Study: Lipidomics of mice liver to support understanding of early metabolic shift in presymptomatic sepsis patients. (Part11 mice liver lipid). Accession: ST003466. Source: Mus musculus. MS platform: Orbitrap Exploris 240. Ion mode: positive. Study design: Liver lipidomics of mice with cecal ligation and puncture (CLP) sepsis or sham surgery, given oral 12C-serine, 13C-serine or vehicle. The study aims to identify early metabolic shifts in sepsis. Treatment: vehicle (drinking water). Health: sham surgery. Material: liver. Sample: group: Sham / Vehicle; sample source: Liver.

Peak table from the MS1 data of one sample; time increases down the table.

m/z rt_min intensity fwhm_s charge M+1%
1250.226 14.12 1.3e6 5 1 110
1025.342 14.12 1.3e6 4 1 83
1156.183 14.12 7.0e5 6 - -
1299.344 14.12 6.0e5 4 1 71
1142.195 14.12 5.8e5 4 1 68
1124.195 14.12 5.7e5 7 1 92
1100.217 14.12 5.5e5 9 1 110
1263.356 14.13 1.9e6 3 1 103
1262.356 14.13 1.4e6 3 - -
1024.341 14.13 1.3e6 3 - -
608.598 14.13 1.1e6 4 1 47
630.580 14.13 9.2e5 3 - -
1052.372 14.13 9.1e5 3 1 88
1420.276 14.13 8.3e5 7 - -
1157.183 14.13 8.1e5 5 1 64
1212.279 14.13 7.3e5 7 - -
1349.155 14.13 6.6e5 4 1 58
1038.354 14.13 4.9e5 4 1 98
1307.292 14.13 3.9e5 5 - -
1017.238 14.13 3.6e5 3 - -
685.204 14.13 3.6e5 10 - -
1373.268 14.13 3.6e5 7 - -
1069.132 14.13 3.3e5 4 - -
702.214 14.13 3.2e5 10 - -
1019.238 14.13 3.2e5 3 - -
1461.214 14.13 3.1e5 6 1 99
685.436 14.14 1.2e6 14 - -
484.384 14.14 3.0e5 10 - -
1206.230 14.15 4.1e6 3 1 64
1218.256 14.15 3.1e6 4 - -
1222.255 14.15 1.6e6 3 - -
1203.227 14.15 1.6e6 3 - -
1202.227 14.15 1.2e6 3 - -
1182.416 14.15 1.2e6 3 1 110
680.583 14.15 1.2e6 4 1 47
770.258 14.15 1.1e6 3 1 78
1294.288 14.15 6.5e5 5 1 116
1143.166 14.15 5.7e5 3 - -
1311.300 14.15 5.5e5 5 1 91
1482.241 14.15 4.2e5 8 - -
1071.131 14.15 4.1e5 3 - -
701.515 14.15 4.1e5 3 - -
1353.243 14.15 3.6e5 7 - -
1347.154 14.15 3.4e5 3 1 128
526.431 14.15 3.4e5 11 - -
1152.310 14.15 3.0e5 7 - -
1224.305 14.16 4.4e6 4 1 105
983.299 14.16 1.1e6 3 1 77
1188.375 14.16 8.6e5 11 - -
1327.313 14.16 7.9e5 3 - -
1253.330 14.16 7.1e5 4 1 87
1309.300 14.16 7.0e5 6 - -
1268.343 14.16 5.8e5 5 1 51
549.507 14.16 3.9e5 11 - -
625.237 14.16 3.2e5 10 - -
888.304 14.17 2.2e6 3 1 75
994.254 14.17 1.0e6 3 - -
681.484 14.17 8.8e5 16 1 27
1281.367 14.18 3.5e6 8 1 88
759.258 14.18 2.2e6 4 1 51
1354.253 14.18 1.1e6 10 - -
764.574 14.18 9.0e5 18 - -
1445.380 14.18 8.1e5 12 - -
1008.278 14.18 6.1e5 3 - -
1259.329 14.19 2.5e6 5 - -
1280.367 14.19 2.5e6 8 - -
758.257 14.19 2.1e6 5 - -
355.070 14.19 2.0e6 4 - -
1146.334 14.19 6.0e5 8 - -
223.064 14.19 5.8e5 5 - -
1295.204 14.21 4.6e6 3 1 105
1315.293 14.21 4.6e6 4 1 117
1261.324 14.21 4.1e6 5 1 41
203.086 14.21 3.3e6 5 - -
1260.325 14.21 3.3e6 4 - -
359.029 14.21 2.4e6 4 - -
1296.102 14.21 2.4e6 3 - -
1296.622 14.21 2.2e6 3 - -
299.062 14.21 2.0e6 4 - -
1264.331 14.21 1.5e6 3 1 116
268.978 14.21 1.5e6 3 - -
285.010 14.21 1.4e6 4 - -
1279.341 14.21 1.4e6 3 - -
323.847 14.21 1.3e6 3 - -
445.120 14.21 1.2e6 3 - -
324.085 14.21 1.2e6 4 - -
324.097 14.21 1.1e6 3 - -
324.346 14.21 1.1e6 3 - -
323.597 14.21 1.1e6 3 - -
227.451 14.21 1.0e6 4 - -
739.550 14.21 7.9e5 6 - -
1346.375 14.21 7.7e5 3 - -
1273.258 14.21 7.6e5 33 - -
429.089 14.21 6.7e5 4 - -
1321.380 14.22 3.0e6 5 - -
1335.391 14.22 2.1e6 5 - -
837.681 14.22 1.7e6 5 1 58
324.335 14.22 7.3e5 3 - -
1446.380 14.23 9.7e5 10 - -
1285.362 14.23 8.9e5 7 - -
1283.367 14.24 2.1e6 8 - -
1356.319 14.24 1.3e6 6 1 129
1413.375 14.24 8.1e5 4 - -
1415.374 14.24 7.3e5 6 - -
1161.347 14.25 2.1e6 3 1 86
1160.348 14.25 1.7e6 3 - -
687.515 14.25 1.0e6 3 1 48
1149.319 14.25 9.5e5 6 1 101
722.527 14.25 9.2e5 4 - -
1072.306 14.25 7.4e5 6 - -
681.496 14.25 6.9e5 3 - -
1253.332 14.25 5.1e5 6 - -
642.603 14.26 1.2e6 3 - -
548.504 14.26 1.0e6 62 - -
1147.331 14.26 9.5e5 3 - -
1369.271 14.26 6.6e5 10 - -
341.305 14.26 5.1e5 3 - -
597.546 14.26 5.0e5 3 - -
1190.263 14.26 3.9e5 11 - -
647.459 14.27 2.1e6 5 1 44
1308.299 14.28 7.4e5 5 1 106
1447.380 14.28 6.7e5 10 - -
1098.322 14.28 5.6e5 5 - -
999.297 14.28 4.8e5 8 - -
1178.301 14.28 4.3e5 7 - -
1043.334 14.28 4.1e5 3 - -
1162.278 14.28 3.5e5 8 - -
1423.271 14.28 3.1e5 10 - -
1112.340 14.29 2.5e6 4 1 106
640.588 14.29 2.3e6 5 1 52
1084.305 14.29 1.7e6 4 1 57
1144.273 14.29 1.6e6 8 - -
1100.326 14.29 1.3e6 5 1 60
1099.326 14.29 1.2e6 4 - -
778.589 14.29 1.1e6 7 1 57
1123.242 14.29 8.3e5 7 - -
1159.289 14.29 7.2e5 10 - -
565.567 14.29 6.8e5 4 - -
1166.364 14.29 6.5e5 3 - -
1371.272 14.29 5.8e5 10 - -
1287.274 14.29 5.7e5 6 1 63
1342.335 14.29 5.3e5 5 1 76
371.241 14.29 5.1e5 12 - -
698.255 14.29 4.5e5 6 - -
758.222 14.29 4.2e5 8 - -
950.804 14.29 3.7e5 8 - -
1143.260 14.29 3.7e5 8 - -
1082.291 14.29 3.5e5 3 - -
1156.395 14.30 3.6e6 3 1 75
666.603 14.30 2.6e6 4 1 31
645.543 14.30 2.5e6 5 1 44
1116.515 14.30 2.0e6 3 1 65
1115.193 14.30 1.9e6 3 3 116
671.559 14.30 1.7e6 4 1 37
1141.368 14.30 1.4e6 3 - -
359.029 14.30 1.2e6 4 1 32
299.062 14.30 1.1e6 4 - -
1155.383 14.30 1.0e6 4 - -
661.517 14.30 1.0e6 3 - -
1147.265 14.30 7.2e5 8 - -
721.595 14.30 6.7e5 4 - -
687.532 14.30 6.2e5 3 - -
1140.368 14.30 5.7e5 3 - -
1232.380 14.30 5.5e5 4 - -
723.534 14.30 5.4e5 8 - -
308.026 14.30 5.2e5 3 - -
278.593 14.30 4.9e5 3 - -
278.843 14.30 4.7e5 3 - -
279.093 14.30 4.5e5 3 - -
1099.217 14.30 4.3e5 10 - -
356.070 14.30 3.7e5 3 - -
685.204 14.30 3.4e5 7 - -
1415.222 14.30 3.2e5 7 - -
512.416 14.30 3.1e5 6 - -
274.274 14.30 3.0e5 18 - -
1037.271 14.31 1.5e6 3 1 80
268.979 14.31 8.6e5 3 - -
1161.282 14.31 4.6e5 8 - -
716.641 14.31 3.7e5 3 - -
772.623 14.32 3.4e6 4 1 47
765.522 14.32 3.2e6 4 1 59
727.566 14.32 2.5e6 4 1 52
1186.357 14.32 2.4e6 3 1 111
1336.385 14.32 5.9e5 5 1 99
740.549 14.32 4.3e5 7 - -
624.236 14.32 4.3e5 11 1 51
771.257 14.32 3.7e5 3 - -
786.639 14.33 2.2e6 5 1 79
800.655 14.33 2.1e6 3 1 76
1281.303 14.33 1.7e6 3 1 122
1010.323 14.33 1.6e6 3 1 79
1280.303 14.33 1.3e6 3 - -
942.349 14.33 3.7e5 6 - -
1191.263 14.33 3.5e5 7 - -
848.515 14.33 3.5e5 7 - -
771.609 14.33 3.5e5 3 - -
1397.170 14.35 3.4e5 3 - -
1318.232 14.37 3.3e6 3 1 88
707.703 14.37 3.1e6 4 1 44
772.274 14.37 1.7e6 3 1 60
693.688 14.37 1.0e6 3 1 56
738.598 14.37 5.8e5 3 1 54
870.695 14.37 5.0e5 5 1 45
732.582 14.37 4.6e5 3 - -
735.734 14.37 4.2e5 3 - -
749.750 14.37 4.2e5 3 - -
224.128 14.37 4.1e5 11 - -
1334.213 14.37 3.5e5 9 - -
228.105 14.37 3.4e5 7 - -
1374.361 14.37 3.0e5 5 - -
1370.364 14.38 4.1e5 8 - -
1372.268 14.38 3.7e5 8 - -
892.244 14.39 3.5e6 4 1 80
1292.214 14.39 6.1e5 3 1 102
1281.371 14.39 4.4e5 5 - -
812.697 14.39 3.9e5 4 - -
949.307 14.39 3.1e5 3 1 83
604.603 14.40 2.5e6 5 1 52
695.702 14.40 2.2e6 5 1 50
660.569 14.40 7.5e5 4 1 49
1176.211 14.40 7.3e5 4 1 113
1232.274 14.40 6.1e5 4 1 102
692.619 14.40 5.5e5 4 - -
1306.400 14.40 5.4e5 7 1 125
681.688 14.40 4.8e5 3 - -
697.574 14.40 4.2e5 3 - -
834.680 14.40 3.9e5 3 - -
1476.242 14.41 1.3e6 28 1 120
991.407 14.41 4.3e5 3 - -
990.408 14.41 3.9e5 3 - -
1257.438 14.42 1.0e6 3 1 100
1356.334 14.42 9.6e5 3 - -
1355.255 14.42 9.5e5 16 - -
1472.339 14.42 9.1e5 35 - -
1250.332 14.42 5.0e5 3 - -
1236.323 14.42 4.5e5 7 1 97
1249.333 14.42 3.4e5 5 - -
1252.228 14.42 3.2e5 5 - -
1252.328 14.42 3.1e5 6 - -
1280.367 14.42 3.0e5 3 - -
1382.290 14.43 4.4e6 26 - -
906.259 14.43 4.1e6 3 1 86
1262.355 14.43 2.7e6 4 1 97
1256.436 14.43 7.6e5 3 - -
818.264 14.43 5.7e5 3 - -
1084.304 14.43 4.1e5 5 1 76
242.121 14.43 4.1e5 20 - -
278.893 14.43 3.3e5 10 - -
484.385 14.43 3.0e5 49 - -
1389.309 14.44 4.4e6 4 1 108
1368.605 14.44 3.1e6 3 1 127
1372.600 14.44 2.6e6 4 - -
1395.399 14.44 2.1e6 4 - -
1333.347 14.44 1.7e6 4 - -
1370.099 14.44 1.7e6 4 - -
299.062 14.44 1.6e6 3 - -
1409.408 14.44 1.6e6 5 - -
285.010 14.44 1.3e6 3 - -
1353.356 14.44 1.2e6 4 1 107
1475.339 14.44 1.1e6 31 1 79
1372.098 14.44 8.6e5 3 - -
445.121 14.44 8.1e5 4 1 36
268.979 14.44 8.0e5 4 - -
1333.222 14.44 7.1e5 15 - -
342.720 14.44 6.6e5 3 - -
308.026 14.44 6.3e5 3 - -
342.470 14.44 6.3e5 3 - -
341.018 14.44 5.4e5 3 - -
225.043 14.44 5.2e5 3 - -
438.379 14.44 5.0e5 14 - -
227.448 14.44 4.4e5 4 - -
832.611 14.44 4.3e5 6 - -
1419.382 14.44 4.2e5 4 1 128
614.484 14.44 4.1e5 6 - -
223.064 14.44 3.5e5 8 - -
528.411 14.44 3.3e5 40 - -
556.442 14.44 3.2e5 16 - -
572.437 14.44 3.2e5 8 - -
1458.313 14.44 3.1e5 12 - -
1369.164 14.46 4.4e6 4 1 121
1369.211 14.46 3.3e6 3 1 122
1369.559 14.46 3.1e6 4 1 79
1368.165 14.46 3.1e6 4 - -
1372.160 14.46 3.0e6 3 - -
1334.344 14.46 2.4e6 4 1 91
1370.664 14.46 1.8e6 4 2 205
359.029 14.46 1.6e6 4 1 27
203.086 14.46 1.4e6 5 - -
1112.340 14.46 1.0e6 4 1 99
1126.392 14.46 9.9e5 4 1 97
1328.319 14.46 8.2e5 20 - -
1384.395 14.46 8.0e5 3 1 81
1417.419 14.46 7.6e5 3 - -
1438.458 14.46 7.4e5 3 1 122
1098.357 14.46 7.2e5 3 - -
1394.402 14.46 6.7e5 3 - -
342.103 14.46 6.3e5 4 - -
342.603 14.46 6.0e5 4 2 68
638.656 14.46 5.8e5 10 - -
429.089 14.46 5.8e5 3 - -
342.353 14.46 5.3e5 4 - -
342.339 14.46 4.8e5 3 - -
342.089 14.46 4.6e5 3 - -
343.088 14.46 4.3e5 3 - -
342.852 14.46 4.0e5 5 - -
342.589 14.46 4.0e5 5 - -
342.839 14.46 3.9e5 4 - -
356.909 14.46 3.0e5 5 - -
616.463 14.46 3.0e5 27 - -
1387.287 14.47 1.9e6 11 - -
355.070 14.47 1.3e6 4 - -
1009.165 14.47 6.1e5 3 - -
570.458 14.47 4.4e5 7 - -
1382.393 14.47 4.3e5 5 1 120
496.421 14.47 3.9e5 7 - -
396.332 14.47 3.2e5 5 - -
440.358 14.47 3.0e5 17 - -
288.922 14.48 9.9e5 169 - -
1100.214 14.48 4.3e5 14 1 109
817.606 14.48 4.3e5 7 - -
1422.273 14.50 5.6e5 35 1 62
1040.245 14.52 4.9e5 3 1 85
1430.349 14.52 4.4e5 5 - -
1352.429 14.52 3.7e5 5 1 74
592.676 14.53 2.5e6 4 1 42
1234.363 14.53 1.1e6 3 1 119
569.433 14.53 3.2e5 19 - -
656.583 14.54 5.3e5 8 1 50
963.323 14.55 1.2e6 3 1 77
962.322 14.55 1.2e6 3 - -
661.537 14.55 3.7e5 5 - -
563.422 14.55 3.0e5 6 - -
1358.313 14.56 2.4e6 23 1 77
524.459 14.56 1.8e6 6 1 48
1295.287 14.56 1.5e6 6 1 90
650.645 14.56 1.2e6 3 1 28
1354.253 14.56 8.9e5 2 - -
672.627 14.56 7.0e5 3 - -
1252.231 14.56 3.6e5 9 1 73
1322.322 14.57 4.6e6 13 1 114
682.597 14.57 8.8e5 4 1 55
213.164 14.57 7.6e5 4 - -
844.277 14.57 7.5e5 3 1 67
1312.301 14.57 4.6e5 8 1 62
201.164 14.57 4.4e5 4 - -
687.553 14.57 4.0e5 5 - -
1250.234 14.57 3.8e5 10 - -
576.535 14.57 3.8e5 6 - -
709.517 14.57 3.7e5 19 - -
1250.338 14.57 3.3e5 10 - -
703.215 14.57 3.0e5 11 - -
1216.403 14.58 3.8e6 4 1 97
1230.413 14.58 2.6e6 3 1 102
203.086 14.58 1.2e6 3 - -
1229.400 14.58 1.1e6 3 - -
1215.384 14.58 8.1e5 4 - -
1431.376 14.58 6.2e5 3 1 82
1329.317 14.58 3.8e5 15 - -
227.450 14.58 3.4e5 4 - -
716.524 14.58 3.2e5 4 - -
1356.322 14.60 2.0e6 8 1 114
1112.290 14.60 9.3e5 3 1 88
299.062 14.60 8.7e5 4 - -
1111.289 14.60 8.0e5 4 - -
708.614 14.60 7.8e5 5 1 51
359.028 14.60 6.8e5 4 - -
713.569 14.60 6.0e5 3 - -
1173.349 14.60 4.9e5 3 - -
285.010 14.60 4.8e5 3 - -
1175.350 14.60 4.1e5 3 - -
1400.246 14.60 3.2e5 8 1 108
1354.334 14.61 9.3e5 4 1 110
832.278 14.61 8.3e5 4 - -
1268.352 14.61 4.8e5 5 - -
759.566 14.61 4.8e5 6 - -
1204.313 14.62 4.5e6 5 1 119
1262.367 14.62 3.1e6 5 1 107
1131.333 14.62 1.1e6 4 1 81
1260.376 14.62 1.0e6 5 1 121
1130.332 14.62 9.0e5 4 - -
833.278 14.62 7.8e5 3 1 83
1234.329 14.62 3.9e5 5 - -
685.436 14.62 3.8e5 22 1 49
684.627 14.63 4.1e5 3 - -
662.645 14.63 3.9e5 5 - -
1084.346 14.64 7.3e5 3 1 108
658.611 14.65 2.0e6 4 1 42
618.619 14.65 5.9e5 5 1 48
702.214 14.65 3.3e5 31 - -
1056.276 14.66 2.4e6 4 1 92
636.629 14.66 2.1e6 5 1 42
709.719 14.66 5.7e5 5 1 65
224.956 14.66 3.3e5 7 - -
1484.441 14.67 3.4e6 4 1 129
1444.639 14.67 2.3e6 5 - -
1442.168 14.67 2.0e6 3 1 124
1463.327 14.67 1.7e6 4 1 132
1408.368 14.67 1.5e6 4 1 83
1446.637 14.67 1.3e6 4 - -
1412.369 14.67 1.1e6 7 - -
